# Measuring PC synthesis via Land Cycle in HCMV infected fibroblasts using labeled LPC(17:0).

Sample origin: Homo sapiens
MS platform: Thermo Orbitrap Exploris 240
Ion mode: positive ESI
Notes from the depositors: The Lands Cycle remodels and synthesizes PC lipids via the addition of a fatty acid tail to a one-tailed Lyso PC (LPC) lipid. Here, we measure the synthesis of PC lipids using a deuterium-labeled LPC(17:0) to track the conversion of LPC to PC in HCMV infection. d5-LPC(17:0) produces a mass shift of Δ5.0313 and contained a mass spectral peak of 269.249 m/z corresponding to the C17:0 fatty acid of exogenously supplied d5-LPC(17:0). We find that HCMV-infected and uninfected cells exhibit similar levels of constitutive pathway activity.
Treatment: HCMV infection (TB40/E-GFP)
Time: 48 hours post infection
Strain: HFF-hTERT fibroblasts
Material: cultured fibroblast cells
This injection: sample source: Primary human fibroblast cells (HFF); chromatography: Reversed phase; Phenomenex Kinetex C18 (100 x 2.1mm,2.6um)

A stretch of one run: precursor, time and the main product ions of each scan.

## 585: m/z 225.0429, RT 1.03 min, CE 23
#Peak m/z,Rel. Int.
64.9583,28
138.1453,27
202.0655,60
225.0431,100

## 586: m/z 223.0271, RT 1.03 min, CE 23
#Peak m/z,Rel. Int.
59.7841,76
59.8813,97
60.3087,83
80.2646,85
88.5358,84
131.2526,85
131.2600,82
132.4514,100
143.4945,91

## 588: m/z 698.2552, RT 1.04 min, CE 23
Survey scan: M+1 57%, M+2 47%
#Peak m/z,Rel. Int.
82.9448,51
102.1188,48
107.8462,49
182.2196,48
202.0655,100
221.0843,81
295.1029,75
299.0596,46

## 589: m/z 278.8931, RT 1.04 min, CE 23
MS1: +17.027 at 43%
#Peak m/z,Rel. Int.
201.0723,100

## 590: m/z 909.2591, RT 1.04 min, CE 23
#Peak m/z,Rel. Int.
145.9588,81
156.0316,100
190.8537,85
275.0097,84
375.0805,81
691.9874,96
773.3188,86

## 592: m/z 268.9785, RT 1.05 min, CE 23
#Peak m/z,Rel. Int.
83.8959,49
138.0934,51
202.0657,100

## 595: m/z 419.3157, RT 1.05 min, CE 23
#Peak m/z,Rel. Int.
54.2914,71
60.3546,78
67.1949,81
88.0057,93
88.2518,100
94.9449,82
95.5857,75
119.4551,70
155.2705,75
211.4824,87
234.2021,84
260.3529,78

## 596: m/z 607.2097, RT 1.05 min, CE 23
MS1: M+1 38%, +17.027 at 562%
#Peak m/z,Rel. Int.
86.9119,94
89.1269,93
103.0647,100
199.9618,93
219.9965,89
508.6968,100

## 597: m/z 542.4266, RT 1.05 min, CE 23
#Peak m/z,Rel. Int.
68.0978,100
90.0196,93
110.9230,89
325.9831,88
358.8271,85
401.9702,79

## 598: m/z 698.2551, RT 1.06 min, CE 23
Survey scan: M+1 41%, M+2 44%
#Peak m/z,Rel. Int.
108.9034,88
132.9645,78
265.8076,99
485.2621,100
531.4146,91

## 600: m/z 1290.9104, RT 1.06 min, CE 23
#Peak m/z,Rel. Int.
143.8891,70
318.2843,81
332.3280,77
350.7577,67
484.0527,70
627.7305,78
763.6061,100
829.7148,81
1113.4174,74

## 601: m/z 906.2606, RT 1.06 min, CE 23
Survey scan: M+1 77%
#Peak m/z,Rel. Int.
107.9668,99
111.0197,100
175.2091,88
181.9728,87
352.7822,82
415.2684,75
429.0882,85
475.7785,75
481.4183,82
611.0909,88
641.4714,93
724.0185,83

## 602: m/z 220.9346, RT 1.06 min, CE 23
#Peak m/z,Rel. Int.
63.6386,18
69.5746,17
90.5672,17
90.9766,100
102.6254,18
108.0326,15
179.6880,19

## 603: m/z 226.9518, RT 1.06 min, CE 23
#Peak m/z,Rel. Int.
59.0451,78
79.9174,100
82.0189,76
194.7670,92

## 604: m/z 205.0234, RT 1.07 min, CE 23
#Peak m/z,Rel. Int.
82.0218,11
88.9780,19
147.0174,10
169.1221,11
205.0228,100

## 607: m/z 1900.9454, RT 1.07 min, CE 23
#Peak m/z,Rel. Int.
171.2214,69
174.2824,60
178.6097,67
202.0656,100
204.2746,59
208.6812,66
249.8562,74
269.3904,72
549.4230,67
615.8904,73
1081.9857,73
1389.5863,71
1523.8392,80

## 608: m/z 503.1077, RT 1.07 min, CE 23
#Peak m/z,Rel. Int.
103.9873,24
138.0380,28
149.0450,30
150.8844,23
204.9919,25
228.0452,24
281.0508,26
299.0623,100
382.7223,22
415.0389,54
503.1070,27

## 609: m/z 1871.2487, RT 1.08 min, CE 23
#Peak m/z,Rel. Int.
218.5125,91
567.5382,100
935.0554,96

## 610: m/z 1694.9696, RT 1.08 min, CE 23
#Peak m/z,Rel. Int.
242.4881,98
306.8350,94
313.1216,89
464.4902,92
522.9653,100
720.5283,93

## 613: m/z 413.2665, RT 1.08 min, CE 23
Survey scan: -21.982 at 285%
#Peak m/z,Rel. Int.
62.0846,21
195.1456,24
325.9745,20
356.8724,25
398.1382,25
413.2652,100

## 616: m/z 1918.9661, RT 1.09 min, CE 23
#Peak m/z,Rel. Int.
164.7815,81
200.9331,75
325.5291,100
412.1812,79
484.7321,92
505.6969,89
1021.7321,96

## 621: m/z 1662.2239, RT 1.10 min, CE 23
#Peak m/z,Rel. Int.
150.2556,73
165.0041,72
178.5312,82
214.0598,86
236.6346,70
242.5414,80
258.2942,84
349.2633,81
453.2701,83
826.7623,88
1044.6713,92
1244.7568,92
1381.2135,100

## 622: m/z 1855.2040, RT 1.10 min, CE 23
#Peak m/z,Rel. Int.
150.5023,85
204.7761,100
207.8940,85
266.3386,83
287.9390,79
291.2222,81
292.9340,79
294.8090,91
746.6338,95
787.9896,96
1761.3708,100

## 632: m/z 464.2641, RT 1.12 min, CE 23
#Peak m/z,Rel. Int.
107.0074,79
142.0974,94
158.1648,100
212.9799,98
299.9841,85
300.2523,83
367.0232,84
369.0946,80
369.8799,78
376.4319,79

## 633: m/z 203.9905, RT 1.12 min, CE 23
#Peak m/z,Rel. Int.
55.1182,11
64.1197,11
80.2211,10
94.4251,13
125.1865,12
127.4165,9
127.5860,11
140.6341,11
161.1831,12
168.4059,11
203.9903,100

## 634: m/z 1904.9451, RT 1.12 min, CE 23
#Peak m/z,Rel. Int.
177.0867,75
177.5862,89
183.1858,82
190.6705,75
211.4163,93
287.2077,79
295.9733,81
364.2805,86
402.1322,93
449.5391,74
686.5027,81
1102.9829,100
1117.8223,81
1747.7432,100

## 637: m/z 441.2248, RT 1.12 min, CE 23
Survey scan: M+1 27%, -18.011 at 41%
#Peak m/z,Rel. Int.
68.0431,5
264.2547,4
389.8067,5
441.2242,100

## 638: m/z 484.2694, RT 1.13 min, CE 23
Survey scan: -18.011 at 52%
#Peak m/z,Rel. Int.
87.9604,77
99.9657,78
477.2020,72
484.2726,100

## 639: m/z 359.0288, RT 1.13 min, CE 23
#Peak m/z,Rel. Int.
84.9558,84
123.0708,100
153.0567,96

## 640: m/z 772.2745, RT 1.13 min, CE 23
#Peak m/z,Rel. Int.
138.8323,100
203.7684,99
211.2601,79
219.9830,81
410.7973,83
507.4563,81
521.5159,88
524.2141,85
643.8907,96

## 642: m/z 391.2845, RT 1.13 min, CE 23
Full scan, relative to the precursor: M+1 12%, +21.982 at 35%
#Peak m/z,Rel. Int.
55.8977,100
103.0464,96
206.1789,93
233.9636,98
286.0446,92

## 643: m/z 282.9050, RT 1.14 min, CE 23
#Peak m/z,Rel. Int.
185.9574,74
254.7366,100

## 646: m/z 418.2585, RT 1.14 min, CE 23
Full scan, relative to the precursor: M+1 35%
#Peak m/z,Rel. Int.
74.1907,75
102.4951,100
221.0092,78
392.8990,86

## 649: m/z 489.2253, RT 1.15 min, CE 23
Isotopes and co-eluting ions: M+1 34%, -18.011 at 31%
#Peak m/z,Rel. Int.
186.8854,9
201.2084,8
443.7538,8
489.2248,100

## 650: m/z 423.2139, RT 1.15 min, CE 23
#Peak m/z,Rel. Int.
55.6612,8
72.8932,9
91.3033,9
141.0314,8
151.8011,8
201.2706,10
286.5799,8
423.2137,100

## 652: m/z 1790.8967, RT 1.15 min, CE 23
#Peak m/z,Rel. Int.
169.4936,80
193.5733,82
228.6865,97
241.1429,85
371.0247,86
592.6115,82
772.2704,86
1099.2742,100

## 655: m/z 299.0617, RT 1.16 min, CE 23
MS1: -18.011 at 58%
#Peak m/z,Rel. Int.
80.0025,88
98.8807,88
203.1239,94
228.9342,100

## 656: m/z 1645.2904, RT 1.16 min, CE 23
#Peak m/z,Rel. Int.
156.1429,78
163.6013,91
194.4722,79
262.2291,85
332.1993,80
337.4919,83
721.3489,82
901.9666,92
1268.0657,100

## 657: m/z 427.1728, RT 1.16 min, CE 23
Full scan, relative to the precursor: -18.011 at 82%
#Peak m/z,Rel. Int.
117.1218,26
134.0491,22
303.2220,29
322.1164,23
338.3336,25
364.8874,24
427.1731,100

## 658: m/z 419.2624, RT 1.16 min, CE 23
#Peak m/z,Rel. Int.
91.9817,90
91.9917,92
189.1964,84
212.9366,89
225.8083,87
269.9677,87
350.8960,100

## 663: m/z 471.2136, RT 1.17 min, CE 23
#Peak m/z,Rel. Int.
82.9987,15
86.9441,12
119.9400,13
393.1140,14
407.2319,12
471.2131,100

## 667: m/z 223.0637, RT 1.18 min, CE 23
#Peak m/z,Rel. Int.
137.1345,12
185.0747,11
197.9189,12
210.1339,13
214.7696,12
223.0637,100

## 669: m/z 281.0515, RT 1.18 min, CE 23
#Peak m/z,Rel. Int.
60.9781,18
203.0852,100
266.2147,18
281.0520,27

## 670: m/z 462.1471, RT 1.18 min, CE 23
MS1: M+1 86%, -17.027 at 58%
#Peak m/z,Rel. Int.
112.0604,88
196.0433,86
297.8408,98
406.4332,94
456.0718,100

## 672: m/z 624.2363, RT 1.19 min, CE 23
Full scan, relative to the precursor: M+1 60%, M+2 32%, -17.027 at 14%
#Peak m/z,Rel. Int.
196.8265,94
221.0841,88
295.1027,100
478.3671,90

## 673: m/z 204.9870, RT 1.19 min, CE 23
#Peak m/z,Rel. Int.
55.8993,11
88.9780,13
119.8636,9
204.9869,100

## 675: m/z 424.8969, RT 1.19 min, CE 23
#Peak m/z,Rel. Int.
78.9445,100
196.7788,92

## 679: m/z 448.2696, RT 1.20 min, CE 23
#Peak m/z,Rel. Int.
50.1740,100
50.5956,91
55.8175,92
89.1647,85
104.2917,74
129.3695,73
131.3468,78
266.5105,75
324.5348,80
332.8954,73

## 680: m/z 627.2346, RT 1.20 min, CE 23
#Peak m/z,Rel. Int.
66.3213,74
73.5677,93
86.1678,88
88.9780,96
94.7738,100
153.6640,90
184.1216,100
185.1292,85

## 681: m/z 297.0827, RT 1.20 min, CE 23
#Peak m/z,Rel. Int.
123.8705,100
172.2095,91
177.1675,89

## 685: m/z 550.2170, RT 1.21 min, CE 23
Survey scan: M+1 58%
#Peak m/z,Rel. Int.
82.0913,83
123.1638,79
278.3504,87
449.9112,100

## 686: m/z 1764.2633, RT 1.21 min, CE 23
#Peak m/z,Rel. Int.
164.7154,73
260.6202,80
288.1913,71
318.2503,73
747.1907,88
1266.9890,83
1726.9025,100

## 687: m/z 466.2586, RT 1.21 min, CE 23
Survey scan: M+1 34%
#Peak m/z,Rel. Int.
59.0938,84
91.4885,84
105.7915,88
109.8660,95
131.6842,89
136.8596,88
147.2705,89
157.0586,86
170.6992,81
171.3090,96
178.7423,82
218.4025,100
280.4533,100

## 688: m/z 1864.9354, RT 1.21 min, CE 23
#Peak m/z,Rel. Int.
380.0591,100
524.4396,81
601.3615,80
906.9120,94
1148.5768,84
1681.5435,91

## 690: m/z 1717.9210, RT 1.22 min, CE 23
#Peak m/z,Rel. Int.
186.9316,64
196.2449,57
202.0887,100
255.4064,59
418.1448,57
542.4072,62
999.6184,57

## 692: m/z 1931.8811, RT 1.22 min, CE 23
#Peak m/z,Rel. Int.
163.9340,100
177.2726,89
213.5350,96
252.8529,99
274.2734,96
487.2452,92
498.5172,92
516.4373,96

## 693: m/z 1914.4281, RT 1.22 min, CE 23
#Peak m/z,Rel. Int.
179.4762,68
181.9232,70
198.8488,75
203.9508,67
230.3823,69
245.4769,72
246.0706,74
315.9130,72
451.0843,81
472.2464,70
693.4903,73
806.9898,73
899.5809,78
1210.1448,84
1258.1617,100

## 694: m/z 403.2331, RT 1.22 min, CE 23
#Peak m/z,Rel. Int.
51.0336,78
53.1705,70
53.7259,65
80.6237,70
81.4953,72
88.9779,100
92.2526,76
103.2972,66
105.6140,65
115.4606,66
118.5524,71
172.3819,71
391.6207,76

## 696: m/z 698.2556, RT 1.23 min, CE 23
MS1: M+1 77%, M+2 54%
#Peak m/z,Rel. Int.
88.8759,29
221.0846,58
225.0426,38
239.0955,55
295.1028,48
369.1213,100
387.7388,25
422.4304,29
445.7029,27
640.6559,29

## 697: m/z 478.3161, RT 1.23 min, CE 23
#Peak m/z,Rel. Int.
51.5047,72
54.8384,80
63.8259,78
64.4035,79
70.3623,87
94.2805,90
105.1484,78
189.5970,73
195.4838,85
289.6223,100
352.9294,85
